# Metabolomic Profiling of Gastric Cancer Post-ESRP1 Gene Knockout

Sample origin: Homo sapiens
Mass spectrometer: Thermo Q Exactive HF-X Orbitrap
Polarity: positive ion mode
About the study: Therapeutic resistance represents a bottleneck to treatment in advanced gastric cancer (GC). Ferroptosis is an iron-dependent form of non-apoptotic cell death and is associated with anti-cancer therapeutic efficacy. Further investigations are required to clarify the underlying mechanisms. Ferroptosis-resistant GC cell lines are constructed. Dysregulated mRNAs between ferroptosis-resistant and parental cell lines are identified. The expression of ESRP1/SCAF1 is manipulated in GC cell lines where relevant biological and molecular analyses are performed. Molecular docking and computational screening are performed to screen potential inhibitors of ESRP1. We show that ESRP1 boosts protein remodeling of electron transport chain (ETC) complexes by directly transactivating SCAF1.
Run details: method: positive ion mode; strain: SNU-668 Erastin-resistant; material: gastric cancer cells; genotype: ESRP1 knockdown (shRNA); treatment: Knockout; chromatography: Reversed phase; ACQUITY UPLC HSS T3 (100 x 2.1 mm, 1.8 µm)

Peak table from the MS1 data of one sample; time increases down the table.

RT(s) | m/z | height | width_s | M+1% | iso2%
409 | 84.0782 | 1.4e6 | 8 | - | -
409 | 241.8546 | 1.1e6 | 10 | - | -
409 | 804.5507 | 3.2e6 | 8 | - | -
409 | 282.1901 | 2.1e6 | 6 | - | -
409 | 214.8359 | 1.1e6 | 14 | - | -
409 | 862.5080 | 8.9e5 | 3 | - | -
409 | 282.2216 | 8.2e5 | 6 | - | -
410 | 321.3146 | 4.4e6 | 3 | 29 | -
410 | 475.3242 | 2.9e6 | 24 | 35 | -
410 | 362.2403 | 2.7e6 | 17 | 29 | -
410 | 809.5869 | 2.6e6 | 10 | 47 | -
410 | 398.2822 | 2.0e6 | 24 | - | -
410 | 249.1569 | 1.8e6 | 8 | - | -
410 | 239.8577 | 1.4e6 | 13 | - | -
410 | 266.8765 | 1.1e6 | 7 | - | -
410 | 104.1347 | 9.7e5 | 12 | - | -
410 | 198.8620 | 9.7e5 | 8 | - | -
410 | 283.8391 | 8.8e5 | 3 | - | -
410 | 106.0865 | 8.2e5 | 4 | - | -
410 | 80.9483 | 1.2e7 | 13 | - | -
410 | 82.9453 | 4.3e6 | 16 | - | -
410 | 98.9190 | 3.5e6 | 14 | - | -
410 | 619.6125 | 3.1e6 | 3 | 48 | -
410 | 114.8929 | 2.7e6 | 14 | - | -
410 | 340.2589 | 1.9e6 | 21 | - | -
410 | 172.9562 | 1.8e6 | 17 | - | -
410 | 820.5229 | 1.5e6 | 7 | - | -
410 | 181.8992 | 1.4e6 | 12 | - | -
410 | 297.8162 | 1.2e6 | 10 | - | -
410 | 311.1822 | 7.9e5 | 7 | - | -
411 | 227.2060 | 3.1e6 | 15 | - | -
411 | 225.1456 | 7.8e5 | 7 | - | -
411 | 266.2432 | 7.6e5 | 5 | - | -
411 | 413.3616 | 1.8e6 | 3 | - | -
411 | 282.3641 | 1.7e6 | 3 | - | -
411 | 251.1612 | 1.2e6 | 8 | - | -
411 | 770.5675 | 1.1e6 | 8 | - | -
411 | 141.1134 | 1.1e6 | 14 | - | -
411 | 281.8422 | 9.8e5 | 7 | - | -
411 | 500.3623 | 9.1e5 | 4 | - | -
411 | 432.2791 | 8.2e5 | 7 | - | -
411 | 160.0862 | 8.2e5 | 4 | - | -
411 | 521.3800 | 8.0e5 | 4 | - | -
412 | 80.9483 | 9.9e6 | 4 | - | -
412 | 435.3436 | 9.7e6 | 3 | 24 | -
412 | 425.1352 | 6.8e6 | 24 | - | -
412 | 593.3859 | 4.3e6 | 53 | - | -
412 | 805.5537 | 1.8e6 | 6 | - | -
412 | 451.3177 | 1.5e6 | 4 | - | -
412 | 447.3433 | 1.5e6 | 4 | - | -
412 | 457.2758 | 1.2e6 | 13 | - | -
412 | 184.9854 | 9.3e5 | 23 | - | -
412 | 487.3593 | 2.3e6 | 48 | - | -
412 | 331.2084 | 1.5e6 | 13 | - | -
412 | 122.9246 | 8.7e5 | 7 | - | -
412 | 821.5274 | 8.5e5 | 6 | - | -
412 | 242.1170 | 8.2e5 | 5 | - | -
412 | 298.2062 | 7.9e5 | 9 | - | -
412 | 207.0987 | 7.7e5 | 5 | - | -
413 | 114.0915 | 1.2e7 | 21 | - | -
413 | 355.2444 | 1.6e6 | 34 | - | -
413 | 88.0970 | 1.1e6 | 22 | - | -
413 | 102.1086 | 3.0e6 | 15 | - | -
413 | 102.1240 | 2.7e6 | 8 | - | -
413 | 516.2945 | 2.6e6 | 4 | 33 | -
413 | 865.5269 | 2.1e6 | 5 | - | -
413 | 98.9845 | 8.9e5 | 7 | - | -
413 | 225.1956 | 8.5e5 | 8 | - | -
414 | 838.5079 | 2.5e6 | 8 | - | -
414 | 237.1455 | 2.5e6 | 54 | - | -
414 | 275.2770 | 2.4e6 | 9 | - | -
414 | 455.1647 | 1.5e6 | 9 | - | -
414 | 416.3102 | 1.2e6 | 22 | - | -
414 | 854.4828 | 9.1e5 | 15 | - | -
414 | 881.5007 | 8.8e5 | 8 | - | -
414 | 89.0713 | 8.5e5 | 6 | - | -
414 | 796.5245 | 1.1e7 | 9 | 55 | 18
414 | 741.5292 | 6.4e6 | 8 | 37 | -
414 | 269.2007 | 9.1e5 | 8 | - | -
414 | 439.1987 | 7.8e5 | 6 | - | -
415 | 387.2343 | 1.0e6 | 17 | - | -
415 | 79.0547 | 1.5e6 | 6 | - | -
415 | 114.0663 | 9.6e5 | 46 | - | -
415 | 83.0689 | 9.1e5 | 6 | - | -
415 | 456.3232 | 8.9e5 | 22 | - | -
415 | 95.0859 | 8.4e6 | 5 | - | -
415 | 528.4620 | 6.5e6 | 6 | 35 | -
415 | 149.0960 | 3.9e6 | 5 | - | -
415 | 131.0855 | 2.8e6 | 4 | - | -
415 | 357.2994 | 2.5e6 | 5 | - | -
415 | 433.3860 | 2.4e6 | 5 | - | -
415 | 287.2213 | 2.0e6 | 4 | - | -
415 | 111.1170 | 1.7e6 | 7 | - | -
415 | 474.3525 | 1.1e6 | 40 | - | -
415 | 609.3592 | 9.1e5 | 6 | - | -
416 | 91.0546 | 7.7e6 | 6 | - | -
416 | 118.0652 | 7.5e6 | 5 | - | -
416 | 507.3170 | 7.4e6 | 3 | 17 | 30
416 | 97.0651 | 5.2e6 | 5 | - | -
416 | 436.2379 | 4.1e6 | 43 | - | -
